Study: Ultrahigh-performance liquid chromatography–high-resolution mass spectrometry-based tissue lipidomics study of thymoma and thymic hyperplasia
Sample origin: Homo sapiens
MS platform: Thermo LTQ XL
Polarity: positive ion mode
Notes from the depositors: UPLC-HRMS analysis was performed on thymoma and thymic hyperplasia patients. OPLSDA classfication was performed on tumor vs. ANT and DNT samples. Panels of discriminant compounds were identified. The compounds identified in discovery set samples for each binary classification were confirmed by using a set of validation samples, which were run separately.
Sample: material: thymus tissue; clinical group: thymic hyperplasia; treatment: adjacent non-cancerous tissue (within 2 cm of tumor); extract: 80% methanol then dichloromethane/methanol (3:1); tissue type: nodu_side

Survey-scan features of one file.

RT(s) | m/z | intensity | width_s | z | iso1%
704 | 746.572 | 3.4e6 | 17 | 1 | 45
704 | 678.568 | 5.4e5 | 17 | 1 | 33
704 | 121.122 | 2.6e5 | 7 | - | -
705 | 102.127 | 4.2e5 | 3 | - | -
709 | 121.122 | 2.4e5 | 10 | - | -
716 | 102.127 | 5.0e5 | 11 | - | -
720 | 102.127 | 5.0e5 | 5 | - | -
722 | 652.553 | 7.0e5 | 20 | 1 | 42
722 | 132.102 | 1.2e5 | 198 | - | -
723 | 102.127 | 5.1e5 | 7 | - | -
724 | 680.583 | 2.2e5 | 15 | 1 | 33
725 | 844.606 | 1.2e5 | 21 | 1 | 35
726 | 121.122 | 2.2e5 | 9 | - | -
729 | 799.671 | 6.1e5 | 18 | 1 | 41
734 | 813.686 | 6.8e5 | 18 | 1 | 36
734 | 121.122 | 2.3e5 | 12 | - | -
735 | 758.224 | 3.8e5 | 15 | 1 | 58
737 | 102.127 | 5.4e5 | 19 | - | -
737 | 831.695 | 1.4e5 | 16 | 1 | 38
738 | 780.593 | 7.7e5 | 16 | 1 | 42
738 | 704.584 | 3.0e5 | 30 | 1 | 35
738 | 772.623 | 2.4e5 | 19 | - | -
738 | 818.590 | 1.3e5 | 25 | - | -
741 | 773.655 | 5.6e5 | 18 | 1 | 38
745 | 678.568 | 6.6e5 | 19 | 1 | 42
747 | 102.127 | 5.1e5 | 4 | - | -
747 | 706.599 | 2.3e5 | 14 | 1 | 29
749 | 121.122 | 2.3e5 | 9 | - | -
751 | 102.127 | 5.5e5 | 7 | - | -
752 | 121.122 | 2.2e5 | 6 | - | -
754 | 102.127 | 5.6e5 | 10 | - | -
754 | 121.122 | 2.0e5 | 7 | - | -
759 | 121.122 | 2.1e5 | 8 | - | -
762 | 799.672 | 9.8e5 | 25 | 1 | 45
762 | 102.127 | 5.7e5 | 6 | - | -
762 | 748.623 | 3.1e5 | 21 | 1 | 29
770 | 102.127 | 5.5e5 | 7 | - | -
770 | 662.573 | 4.5e5 | 18 | 1 | 36
775 | 612.557 | 7.7e5 | 18 | 1 | 36
775 | 698.594 | 1.5e5 | 14 | 1 | 31
776 | 102.127 | 5.2e5 | 5 | - | -
779 | 774.639 | 1.7e5 | 20 | - | -
780 | 102.127 | 5.5e5 | 3 | - | -
780 | 121.122 | 2.4e5 | 20 | - | -
781 | 102.127 | 5.4e5 | 3 | - | -
783 | 102.127 | 5.1e5 | 7 | - | -
786 | 638.573 | 4.9e5 | 18 | 1 | 38
788 | 876.685 | 2.3e5 | 17 | 1 | 42
792 | 102.127 | 5.7e5 | 7 | - | -
793 | 780.592 | 3.2e5 | 21 | 1 | 35
794 | 121.122 | 2.1e5 | 7 | - | -
797 | 730.577 | 1.3e6 | 21 | 1 | 44
797 | 121.122 | 2.2e5 | 10 | - | -
801 | 578.587 | 3.2e5 | 15 | 1 | 29
806 | 102.127 | 5.8e5 | 13 | - | -
809 | 429.406 | 1.2e6 | 143 | 1 | 26
809 | 102.127 | 5.8e5 | 4 | - | -
815 | 102.127 | 5.7e5 | 21 | - | -
818 | 406.329 | 2.5e5 | 157 | - | -
824 | 121.122 | 2.5e5 | 9 | - | -
827 | 835.665 | 2.1e5 | 13 | 1 | 43
828 | 813.688 | 2.2e7 | 20 | 1 | 52
833 | 121.122 | 3.1e5 | 12 | - | -
835 | 704.583 | 2.0e5 | 10 | 1 | 34
835 | 790.633 | 1.3e5 | 13 | 1 | 42
837 | 647.459 | 1.7e5 | 7 | 1 | 38
838 | 787.673 | 1.1e7 | 14 | 1 | 50
839 | 816.646 | 1.6e5 | 17 | 1 | 44
840 | 628.553 | 2.5e6 | 10 | 1 | 38
840 | 839.702 | 1.4e6 | 11 | 1 | 50
840 | 646.615 | 7.9e5 | 11 | 1 | 38
843 | 102.127 | 4.3e5 | 14 | - | -
844 | 654.569 | 7.9e6 | 10 | 1 | 44
844 | 620.599 | 4.0e5 | 8 | 1 | 31
844 | 683.602 | 3.7e5 | 8 | 1 | 13
844 | 675.496 | 1.6e5 | 9 | 1 | 34
844 | 659.522 | 1.5e5 | 9 | 1 | 34
847 | 102.127 | 4.3e5 | 4 | - | -
848 | 121.122 | 4.1e5 | 13 | - | -
850 | 102.127 | 4.4e5 | 6 | - | -
855 | 701.512 | 3.6e5 | 8 | 1 | 31
855 | 685.537 | 2.6e5 | 9 | 1 | 31
855 | 810.683 | 2.0e5 | 7 | 1 | 30
856 | 680.584 | 1.2e7 | 9 | 1 | 46
856 | 708.614 | 1.6e6 | 10 | 1 | 39
860 | 706.600 | 2.1e6 | 15 | 1 | 43
861 | 102.127 | 4.8e5 | 8 | - | -
861 | 726.625 | 2.1e5 | 6 | 1 | 40
861 | 734.629 | 1.5e5 | 18 | 1 | 45
861 | 816.704 | 9.2e5 | 8 | 1 | 13
861 | 732.614 | 2.1e5 | 16 | 1 | 41
865 | 121.122 | 5.2e5 | 15 | - | -
866 | 832.241 | 3.4e5 | 6 | 1 | 68
866 | 827.701 | 3.4e5 | 17 | 1 | 37
868 | 846.623 | 4.8e5 | 11 | 1 | 31
870 | 801.688 | 4.2e6 | 9 | 1 | 51
871 | 102.127 | 4.9e5 | 10 | - | -
872 | 121.122 | 5.6e5 | 6 | - | -
872 | 878.702 | 6.9e5 | 7 | 1 | 46
872 | 904.762 | 5.7e5 | 11 | 1 | 44
873 | 634.614 | 2.3e5 | 6 | 1 | 27
873 | 668.583 | 1.9e5 | 6 | 1 | 27
873 | 930.776 | 1.7e5 | 21 | - | -
877 | 852.685 | 3.1e5 | 7 | 1 | 38
877 | 640.587 | 1.5e5 | 6 | 1 | 30
880 | 632.635 | 8.5e5 | 7 | 1 | 40
881 | 102.127 | 5.6e5 | 6 | - | -
881 | 854.700 | 1.6e5 | 9 | 1 | 45
883 | 606.619 | 1.2e6 | 6 | 1 | 40
883 | 102.127 | 5.9e5 | 16 | - | -
883 | 430.408 | 1.5e5 | 28 | - | -
884 | 121.122 | 6.3e5 | 13 | - | -
887 | 841.718 | 1.0e6 | 6 | 1 | 41
890 | 815.703 | 1.1e7 | 10 | 1 | 52
890 | 121.122 | 6.3e5 | 7 | - | -
892 | 656.584 | 5.5e6 | 9 | 1 | 41
893 | 682.600 | 2.0e7 | 9 | 1 | 45
893 | 708.615 | 6.1e6 | 10 | 1 | 46
893 | 121.122 | 6.4e5 | 4 | - | -
894 | 710.629 | 2.6e6 | 13 | 1 | 33
894 | 648.631 | 1.2e6 | 14 | 1 | 38
894 | 736.645 | 4.4e5 | 14 | 1 | 36
894 | 703.528 | 3.3e5 | 7 | 1 | 38
894 | 687.553 | 2.3e5 | 14 | 1 | 36
894 | 734.630 | 7.3e5 | 12 | 1 | 38
894 | 121.122 | 7.0e5 | 9 | - | -
897 | 906.777 | 5.0e5 | 11 | 1 | 46
901 | 620.634 | 2.0e5 | 6 | 1 | 27
904 | 874.653 | 1.6e5 | 9 | 1 | 47
906 | 121.122 | 7.1e5 | 6 | - | -
906 | 102.127 | 5.9e5 | 3 | - | -
907 | 836.734 | 2.5e5 | 21 | 1 | 44
908 | 862.751 | 5.6e5 | 16 | 1 | 44
908 | 829.716 | 2.0e5 | 9 | 1 | 35
911 | 908.792 | 2.7e5 | 13 | 1 | 49
913 | 888.768 | 9.2e5 | 15 | 1 | 52
914 | 102.127 | 6.6e5 | 23 | - | -
914 | 914.782 | 4.4e5 | 12 | 1 | 55
916 | 634.651 | 5.1e5 | 6 | 1 | 36
918 | 684.615 | 2.3e6 | 12 | 1 | 42
919 | 710.632 | 6.8e6 | 9 | 1 | 47
919 | 738.661 | 1.2e6 | 8 | 1 | 41
919 | 838.751 | 5.5e5 | 17 | 1 | 44
919 | 715.584 | 1.3e5 | 7 | 1 | 39
919 | 731.558 | 1.2e5 | 7 | 1 | 37
920 | 736.647 | 1.8e6 | 8 | 1 | 49
920 | 764.676 | 1.7e5 | 7 | 1 | 39
921 | 886.749 | 1.3e5 | 48 | 1 | 50
921 | 912.764 | 1.2e5 | 42 | 1 | 60
922 | 864.768 | 1.3e6 | 20 | 1 | 49
925 | 762.662 | 6.5e5 | 13 | 1 | 40
926 | 788.677 | 2.4e5 | 13 | 1 | 36
927 | 102.127 | 6.5e5 | 4 | - | -
927 | 121.122 | 8.1e5 | 14 | - | -
927 | 916.797 | 4.1e5 | 20 | - | -
930 | 917.800 | 2.1e5 | 19 | - | -
930 | 814.692 | 1.6e5 | 12 | - | -
931 | 102.127 | 6.9e5 | 7 | - | -
932 | 890.783 | 1.6e6 | 19 | 1 | 55
935 | 102.127 | 6.9e5 | 11 | - | -
936 | 177.034 | 1.2e5 | 142 | - | -
940 | 892.741 | 1.2e5 | 11 | 1 | 42
941 | 866.783 | 1.5e6 | 14 | 1 | 52
941 | 840.767 | 3.8e5 | 7 | 1 | 38
942 | 738.663 | 1.5e6 | 9 | 1 | 45
943 | 892.799 | 2.1e6 | 15 | 1 | 56
943 | 121.122 | 8.5e5 | 12 | - | -
943 | 712.646 | 5.0e5 | 10 | 1 | 35
944 | 918.813 | 4.6e5 | 22 | 1 | 45
944 | 920.828 | 3.9e5 | 15 | 1 | 39
945 | 764.678 | 1.6e6 | 10 | 1 | 49
945 | 121.122 | 8.3e5 | 4 | - | -
947 | 790.694 | 9.5e5 | 12 | 1 | 49
947 | 102.127 | 7.3e5 | 12 | - | -
949 | 816.710 | 1.4e6 | 10 | 1 | 51
949 | 844.737 | 1.3e5 | 11 | 1 | 41
954 | 842.726 | 1.1e6 | 13 | 1 | 52
954 | 102.127 | 7.4e5 | 6 | - | -
955 | 868.743 | 1.2e6 | 15 | 1 | 53
955 | 121.122 | 7.7e5 | 4 | - | -
956 | 118.086 | 1.7e5 | 172 | 1 | 3
957 | 894.759 | 2.3e6 | 13 | 1 | 63
957 | 922.787 | 2.5e5 | 7 | 1 | 44
960 | 802.766 | 2.0e5 | 7 | 1 | 45
962 | 894.813 | 1.3e6 | 9 | 1 | 56
962 | 121.122 | 9.5e5 | 8 | - | -
962 | 102.127 | 7.4e5 | 9 | - | -
962 | 868.796 | 2.2e5 | 7 | 1 | 48
962 | 922.842 | 2.0e5 | 7 | 1 | 60
965 | 740.677 | 2.8e5 | 6 | 1 | 39
966 | 766.694 | 1.6e6 | 8 | 1 | 51
967 | 920.770 | 4.0e5 | 15 | 1 | 53
968 | 818.726 | 5.2e6 | 10 | 1 | 56
968 | 792.710 | 3.1e6 | 8 | 1 | 55
968 | 847.755 | 1.7e5 | 8 | 1 | 19
969 | 121.122 | 1.0e6 | 7 | - | -
969 | 163.004 | 1.5e5 | 9 | - | -
969 | 163.115 | 1.3e5 | 7 | - | -
970 | 844.742 | 7.2e6 | 11 | 1 | 59
973 | 896.773 | 1.2e7 | 11 | 1 | 63
